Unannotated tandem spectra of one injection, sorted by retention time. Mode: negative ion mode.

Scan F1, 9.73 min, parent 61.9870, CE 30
61.987 100

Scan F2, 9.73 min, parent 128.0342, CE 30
52.938 2
63.988 2
74.096 2
128.034 100

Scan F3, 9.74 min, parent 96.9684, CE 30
78.958 100
96.968 16

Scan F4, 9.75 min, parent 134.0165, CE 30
71.012 12
72.016 44
116.006 100
134.017 17

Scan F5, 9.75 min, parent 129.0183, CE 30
57.033 91
84.904 87
85.028 100
92.946 68

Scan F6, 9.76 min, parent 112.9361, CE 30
78.044 1
79.956 15
112.936 100

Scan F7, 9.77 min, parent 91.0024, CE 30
62.194 100

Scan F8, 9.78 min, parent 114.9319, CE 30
71.013 32
74.965 2
79.956 8
81.952 4
114.932 100

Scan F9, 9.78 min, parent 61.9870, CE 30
61.987 100

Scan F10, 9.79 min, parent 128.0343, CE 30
80.898 2
89.811 2
128.034 100

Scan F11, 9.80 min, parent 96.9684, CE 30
78.958 100
96.968 15

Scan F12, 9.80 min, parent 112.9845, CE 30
51.364 12
79.956 100
84.353 12
87.818 12
106.727 11

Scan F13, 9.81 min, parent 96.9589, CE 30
78.958 100
96.959 42

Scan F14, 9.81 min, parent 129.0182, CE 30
86.331 100
100.698 85

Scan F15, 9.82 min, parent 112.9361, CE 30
79.956 15
95.704 3
112.936 100

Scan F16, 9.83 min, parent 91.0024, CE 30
52.335 92
61.299 85
68.818 96
87.063 100

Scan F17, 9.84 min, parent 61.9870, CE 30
61.987 100

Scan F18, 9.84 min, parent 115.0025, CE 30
71.013 100
72.460 7
76.335 6
86.153 7
105.812 6
115.002 8

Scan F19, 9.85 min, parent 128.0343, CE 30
75.637 2
83.640 2
94.586 2
128.034 100

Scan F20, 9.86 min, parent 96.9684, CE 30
78.958 100
79.956 7

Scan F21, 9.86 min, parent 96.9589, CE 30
78.958 1
79.956 6
96.959 100

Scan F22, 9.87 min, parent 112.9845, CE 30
57.009 42
58.805 39
79.956 100

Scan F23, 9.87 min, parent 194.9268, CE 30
96.959 100

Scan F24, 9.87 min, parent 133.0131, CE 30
56.673 12
65.510 13
70.460 11
71.013 54
114.064 13
115.002 100
118.692 12

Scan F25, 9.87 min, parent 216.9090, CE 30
96.959 100
216.909 5

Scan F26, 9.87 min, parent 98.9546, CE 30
81.952 5
98.955 100

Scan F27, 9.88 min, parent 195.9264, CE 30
96.959 100
97.958 77
195.927 3

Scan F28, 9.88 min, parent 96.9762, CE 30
79.956 100

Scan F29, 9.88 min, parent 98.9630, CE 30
81.952 30
81.960 4
98.963 100

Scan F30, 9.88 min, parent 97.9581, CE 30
80.956 6
97.958 100

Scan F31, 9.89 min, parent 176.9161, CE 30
96.959 100
176.916 6

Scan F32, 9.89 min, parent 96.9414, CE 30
79.956 100

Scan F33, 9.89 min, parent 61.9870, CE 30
61.987 100

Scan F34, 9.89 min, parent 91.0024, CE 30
51.334 98
52.541 100

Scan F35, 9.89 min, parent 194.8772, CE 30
96.959 100

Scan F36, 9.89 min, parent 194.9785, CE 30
96.959 100

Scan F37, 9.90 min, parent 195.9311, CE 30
96.959 100
97.958 79

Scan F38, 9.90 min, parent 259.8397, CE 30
179.882 100
214.933 4
259.840 16

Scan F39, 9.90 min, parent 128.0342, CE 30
53.228 2
68.392 2
69.811 2
73.315 2
75.419 2
87.058 2
99.052 2
128.034 100

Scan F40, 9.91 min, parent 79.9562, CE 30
50.040 2
68.400 2
79.956 100

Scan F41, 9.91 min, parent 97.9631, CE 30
80.956 100

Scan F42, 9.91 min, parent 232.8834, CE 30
96.959 100

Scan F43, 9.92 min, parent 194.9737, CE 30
96.959 100

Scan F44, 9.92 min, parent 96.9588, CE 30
79.956 6
96.959 100

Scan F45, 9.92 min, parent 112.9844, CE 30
68.994 100
70.126 79
100.705 92

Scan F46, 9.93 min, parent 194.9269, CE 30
96.959 100

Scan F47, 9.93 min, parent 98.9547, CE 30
81.952 5
98.955 100

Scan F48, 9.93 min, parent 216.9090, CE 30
96.959 100
216.909 5

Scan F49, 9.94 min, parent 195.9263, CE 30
96.959 100
97.958 81

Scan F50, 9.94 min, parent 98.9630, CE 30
81.952 28
98.963 100

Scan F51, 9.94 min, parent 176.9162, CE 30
96.959 100
176.916 5

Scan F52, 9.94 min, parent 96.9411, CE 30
78.958 30
79.956 100

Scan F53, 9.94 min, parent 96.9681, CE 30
78.958 27
79.956 100

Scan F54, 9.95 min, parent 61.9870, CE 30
61.987 100

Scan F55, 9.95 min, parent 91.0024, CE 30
68.618 100
73.277 98

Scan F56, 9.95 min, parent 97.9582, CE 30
66.332 1
74.802 1
80.955 5
97.958 100

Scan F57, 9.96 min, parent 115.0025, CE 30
71.013 4
86.993 5
102.988 100

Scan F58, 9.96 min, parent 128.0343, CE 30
56.666 2
74.128 2
116.562 2
128.034 100

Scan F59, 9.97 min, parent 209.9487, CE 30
61.987 100
209.949 69

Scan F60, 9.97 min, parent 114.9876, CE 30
86.993 7
102.988 100

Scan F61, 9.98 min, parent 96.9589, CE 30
78.958 11
79.956 6
96.959 100

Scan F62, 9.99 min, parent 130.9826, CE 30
84.052 89
102.988 100
105.129 77

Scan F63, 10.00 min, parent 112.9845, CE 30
55.005 86
55.278 87
68.994 100
104.993 74

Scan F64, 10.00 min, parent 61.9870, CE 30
61.987 100

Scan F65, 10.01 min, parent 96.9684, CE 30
78.958 100
79.956 32

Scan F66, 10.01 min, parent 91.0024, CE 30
50.919 91
53.760 80
69.970 77
84.755 100

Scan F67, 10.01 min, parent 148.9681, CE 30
61.987 100

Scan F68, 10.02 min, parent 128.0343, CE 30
51.576 2
64.300 2
69.911 2
69.915 2
111.636 2
128.034 100

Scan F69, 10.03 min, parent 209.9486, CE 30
61.987 100
209.949 80

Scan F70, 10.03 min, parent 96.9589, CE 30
78.958 28
79.956 6
96.959 100

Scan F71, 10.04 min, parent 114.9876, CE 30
86.992 9
102.988 100

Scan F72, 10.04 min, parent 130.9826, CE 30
50.286 82
51.093 91
60.197 87
99.299 100
115.516 89

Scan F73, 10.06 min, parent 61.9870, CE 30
61.987 100

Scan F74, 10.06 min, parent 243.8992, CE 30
61.987 100
175.968 6
197.906 41
243.899 39

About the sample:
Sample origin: Arabidopsis thaliana
Mass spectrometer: Thermo Q Exactive HF hybrid Orbitrap
Preparation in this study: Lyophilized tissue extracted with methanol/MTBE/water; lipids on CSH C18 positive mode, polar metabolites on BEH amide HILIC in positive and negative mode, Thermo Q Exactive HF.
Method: HILIC amide, negative mode
Material: plant tissue
Project: Arabidopsis Nit1 knockout metabolomics
